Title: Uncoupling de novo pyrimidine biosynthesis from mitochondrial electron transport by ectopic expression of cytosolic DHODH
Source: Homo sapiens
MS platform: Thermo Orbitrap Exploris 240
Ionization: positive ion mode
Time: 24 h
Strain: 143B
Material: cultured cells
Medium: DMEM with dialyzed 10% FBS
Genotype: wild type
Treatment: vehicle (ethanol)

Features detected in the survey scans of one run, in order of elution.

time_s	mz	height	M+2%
676	468.183	5.0e5	-
676	188.176	3.0e5	-
676	813.774	1.7e5	-
676	834.998	9.5e4	-
676	883.022	8.5e4	-
677	882.664	1.7e5	-
677	212.090	1.2e5	-
677	147.109	9.5e4	-
677	833.423	8.5e4	-
677	833.137	7.2e4	-
678	777.109	1.3e5	-
678	705.056	9.8e4	-
678	852.286	8.8e4	-
678	833.351	8.4e4	-
678	147.109	8.1e4	-
678	667.130	7.1e4	-
679	146.165	6.7e5	-
679	191.077	3.3e5	-
679	129.102	1.3e5	-
679	158.165	1.2e5	-
679	148.110	9.1e4	-
679	212.088	8.9e4	-
679	346.062	8.2e4	-
679	226.086	8.1e4	-
679	213.095	7.6e4	-
679	191.103	7.4e4	-
680	84.081	5.9e5	-
680	882.879	1.1e5	-
680	788.676	8.5e4	-
681	897.301	1.1e5	-
681	895.052	9.4e4	-
681	723.864	8.7e4	-
681	882.448	7.8e4	-
682	169.095	3.0e5	-
682	367.041	2.8e5	-
682	714.643	2.3e5	-
682	469.183	1.5e5	-
682	102.091	1.2e5	-
682	389.023	1.1e5	-
682	491.165	8.0e4	-
682	739.637	7.3e4	-
682	99.092	6.8e4	-
683	345.059	8.4e5	-
683	128.071	1.5e5	-
683	340.190	1.3e5	-
683	289.054	9.8e4	-
683	842.202	8.5e4	-
683	778.480	8.3e4	-
683	813.821	8.2e4	-
684	355.155	2.9e5	-
684	323.076	2.3e5	-
684	894.951	1.7e5	-
684	465.018	1.1e5	-
684	645.147	8.6e4	-
684	378.997	7.9e4	-
685	521.023	3.5e5	-
685	218.186	9.3e4	-
686	543.005	1.9e5	-
686	777.187	1.3e5	-
686	777.264	1.1e5	-
686	775.426	1.1e5	-
686	813.637	9.1e4	-
686	212.102	7.7e4	-
687	499.041	4.2e5	-
688	780.219	8.8e4	-
688	823.754	8.5e4	-
689	788.814	7.1e4	-
690	696.988	9.3e4	-
690	833.066	7.8e4	-
691	340.894	1.8e5	-
691	318.912	1.7e5	-
691	164.930	1.3e5	-
693	212.099	1.8e5	-
693	852.334	1.2e5	-
693	778.262	1.0e5	-
693	852.525	7.1e4	-
694	852.477	1.2e5	-
694	777.796	9.3e4	-
695	275.913	1.1e5	-
695	833.209	7.7e4	-
695	813.683	7.7e4	-
696	456.832	6.9e4	-
698	815.546	1.1e5	-
699	852.430	1.4e5	-
699	428.037	7.6e4	-
700	775.497	1.1e5	-
700	833.137	8.6e4	-
700	833.065	6.9e4	-
700	896.996	6.8e4	-
703	252.163	4.8e5	-
704	852.286	1.0e5	-
706	813.775	6.8e4	-
707	882.521	9.6e4	-
707	175.119	9.4e4	-
707	813.683	9.2e4	-
707	778.393	8.8e4	-
708	823.954	1.1e5	-
708	778.479	9.4e4	-
711	894.699	9.2e4	-
711	777.110	9.1e4	-
711	833.280	8.3e4	-
711	894.950	7.7e4	-
712	895.101	7.8e4	-
712	778.306	7.8e4	-
712	684.203	7.5e4	-
714	416.873	1.0e5	-
715	895.000	1.2e5	-
715	813.591	1.1e5	-
715	833.138	8.1e4	-
716	882.593	1.5e5	-
716	882.879	7.8e4	-
718	852.477	9.7e4	-
719	777.728	8.1e4	-
720	882.951	8.9e4	-
720	789.012	8.0e4	-
721	894.800	1.0e5	-
721	896.900	9.7e4	-
722	714.644	7.5e4	-
724	894.599	7.6e4	-
725	721.421	8.5e4	-
726	852.335	1.1e5	-
727	882.808	7.6e4	-
729	894.899	1.3e5	-
730	857.000	1.0e5	-
731	858.217	1.1e5	-
732	859.576	1.6e5	-
732	857.144	1.1e5	-
732	802.272	8.5e4	-
732	857.072	8.4e4	-
733	110.071	3.3e5	-
733	859.505	2.2e5	-
733	858.504	1.3e5	-
733	800.936	8.0e4	-
734	858.360	1.6e5	-
734	858.146	1.3e5	-
734	859.719	1.0e5	-
734	842.036	9.7e4	-
734	856.930	9.0e4	-
734	799.870	8.3e4	-
735	859.289	1.6e5	-
735	859.648	1.3e5	-
735	858.288	1.2e5	-
735	852.332	8.7e4	-
736	859.362	2.0e5	-
736	858.432	1.2e5	-
736	859.433	1.1e5	-
737	801.136	1.3e5	-
737	858.073	1.2e5	-
737	857.216	8.1e4	-
737	852.238	1.2e5	-
737	860.719	8.3e4	-
737	896.997	6.9e4	-
738	859.789	1.2e5	-
738	777.593	8.2e4	-
739	860.575	1.1e5	-
740	813.728	9.0e4	-
742	563.925	1.2e5	-
742	123.040	1.1e5	-
744	184.181	7.6e4	-
745	255.018	9.7e4	-
745	409.943	7.0e4	-
746	897.148	1.4e5	-
746	209.033	1.3e5	-
747	240.152	8.2e4	-
748	157.988	1.0e5	-
748	709.671	9.0e4	-
749	387.961	1.5e5	-
750	894.949	8.4e4	-
750	813.682	6.9e4	-
750	286.213	6.9e4	-
751	157.080	3.3e5	-
751	115.123	1.5e5	-
751	897.224	1.0e5	-
752	113.107	1.7e5	-
753	859.432	9.1e4	-
754	408.855	1.1e5	-
755	428.276	9.3e4	-
755	882.736	8.5e4	-
756	833.066	7.2e4	-
757	253.023	2.2e5	-
757	88.076	2.0e5	-
758	841.785	1.7e5	-
758	777.110	7.1e4	-
759	339.264	3.9e5	-
759	895.051	8.4e4	-
760	409.853	1.2e5	-
762	833.208	9.4e4	-
762	897.149	8.8e4	-
764	882.664	1.1e5	-
765	213.095	7.3e4	-
766	606.801	7.1e4	-
767	111.055	1.1e5	-
767	108.056	1.0e5	-
768	314.944	1.1e5	-
769	412.864	7.1e4	-
770	841.952	1.2e5	-
770	882.808	8.0e4	-
772	273.918	1.1e5	-
775	340.268	9.2e4	-
775	316.285	7.5e4	-
